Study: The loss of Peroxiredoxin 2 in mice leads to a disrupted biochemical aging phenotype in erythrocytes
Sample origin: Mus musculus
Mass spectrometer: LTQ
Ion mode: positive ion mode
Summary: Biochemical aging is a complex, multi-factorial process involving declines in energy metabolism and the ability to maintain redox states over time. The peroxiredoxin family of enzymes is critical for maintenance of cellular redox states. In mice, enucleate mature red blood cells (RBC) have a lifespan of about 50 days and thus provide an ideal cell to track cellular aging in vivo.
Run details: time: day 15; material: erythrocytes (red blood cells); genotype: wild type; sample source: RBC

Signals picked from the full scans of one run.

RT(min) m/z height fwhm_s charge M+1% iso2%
2.96 490.6 9.7e4 2 1 12 -
2.99 195.9 1.7e5 4 - - -
2.99 197.1 1.6e5 2 - - -
2.99 432.2 8.0e4 2 1 24 6
3.01 446.2 1.0e5 2 1 18 6
3.07 124.1 7.9e4 32 - - -
3.09 182.2 7.9e4 2 - - -
3.11 299.1 8.4e5 2 1 17 10
3.11 561.1 7.9e4 3 1 29 -
3.13 490.2 8.7e4 2 1 25 6
3.17 275.9 9.5e4 3 1 29 -
3.18 234.0 1.2e7 2 1 10 2
3.18 217.1 3.6e6 2 1 12 2
3.18 454.8 9.3e5 2 1 23 5
3.18 449.5 6.6e5 2 1 14 -
3.18 239.1 4.9e5 3 1 12 4
3.25 442.0 1.3e5 2 1 35 12
3.26 327.1 3.2e5 2 1 20 11
3.40 152.1 3.1e5 3 1 11 -
3.41 151.1 1.4e6 2 - - -
3.41 150.2 1.7e5 2 - - -
3.41 173.0 8.6e4 21 - - -
3.49 394.5 7.7e4 9 - - -
3.55 199.0 4.6e6 3 1 14 2
3.55 182.2 1.9e6 2 1 15 2
3.55 204.1 5.9e5 2 1 18 -
3.55 445.9 1.3e5 3 - - -
3.55 423.1 8.7e4 3 - - -
3.56 181.1 6.0e6 2 - - -
3.56 203.1 1.9e6 3 - - -
3.56 377.6 3.5e5 1 1 38 -
3.56 382.9 1.7e5 2 - - -
3.56 136.2 1.5e5 4 - - -
3.56 360.6 1.1e5 2 - - -
3.56 595.0 9.2e4 2 1 45 -
3.56 240.0 9.2e4 3 - - -
3.56 198.0 1.8e7 2 - - -
3.56 180.2 7.8e5 2 - - -
3.56 135.1 5.9e5 4 - - -
3.56 579.0 1.2e5 2 1 53 -
3.56 179.3 1.0e5 2 - - -
3.57 202.1 2.0e5 3 - - -
3.57 464.0 8.9e4 3 1 27 -
3.61 322.1 8.5e4 2 1 27 -
3.64 173.0 1.7e5 3 - - -
3.64 190.0 1.1e5 2 1 23 -
3.65 463.9 8.6e4 2 1 20 5
3.77 315.9 1.2e5 2 1 20 8
3.79 150.1 1.6e5 4 - - -
3.82 254.1 1.2e5 2 1 24 -
3.91 394.4 9.6e4 6 - - -
3.91 361.1 1.7e5 2 1 19 6
3.92 206.1 1.1e5 2 - - -
3.94 288.2 2.4e5 2 1 21 -
4.17 342.1 1.7e5 2 1 22 -
4.18 212.0 1.8e6 2 1 24 3
4.18 195.2 3.6e5 2 - - -
4.18 195.9 1.4e5 51 - - -
4.18 217.1 1.2e5 2 - - -
4.18 254.0 1.1e5 2 - - -
4.21 278.2 1.2e7 2 1 21 2
4.21 591.0 1.3e5 2 1 37 -
4.24 450.1 6.5e5 2 1 20 5
4.24 455.2 4.2e5 2 1 12 5
4.24 456.2 9.7e4 2 1 23 5
4.46 426.1 8.2e4 3 1 25 -
4.52 470.1 1.8e6 2 1 23 5
4.52 475.2 5.7e5 2 1 25 5
4.52 453.2 1.1e5 2 1 34 -
4.57 226.0 9.8e5 2 - - -
4.57 227.0 3.7e5 2 1 17 -
4.57 209.1 1.8e5 2 - - -
4.57 268.0 1.0e5 2 - - -
4.57 231.1 8.6e4 2 - - -
4.59 490.0 7.0e5 2 1 24 6
4.59 316.3 1.3e5 2 1 19 -
4.59 495.1 1.2e5 2 1 38 5
4.60 390.0 2.3e5 2 - - -
4.60 389.1 1.8e5 2 - - -
4.60 391.0 1.3e5 2 1 28 19
4.60 388.1 7.9e4 2 - - -
4.60 394.5 1.1e5 16 - - -
4.60 514.1 1.1e5 2 1 30 9
4.62 331.0 4.3e5 2 - - -
4.62 332.0 2.0e5 2 - - -
4.62 314.1 1.6e5 2 - - -
4.62 315.1 9.8e4 2 - - -
4.62 336.2 9.2e4 2 - - -
4.62 333.0 9.2e4 2 1 28 28
4.62 426.1 8.6e4 2 1 28 -
4.63 330.1 1.1e5 2 - - -
4.63 268.2 9.9e4 2 - - -
4.65 615.2 2.3e5 2 1 49 16
4.68 223.0 3.3e5 2 1 17 -
4.72 576.6 9.9e4 2 - - -
4.72 586.3 7.6e4 3 - - -
4.73 585.4 1.2e5 2 - - -
4.73 738.2 1.0e5 2 1 32 -
4.73 440.1 8.8e4 2 1 38 -
4.73 727.1 8.2e4 2 - - -
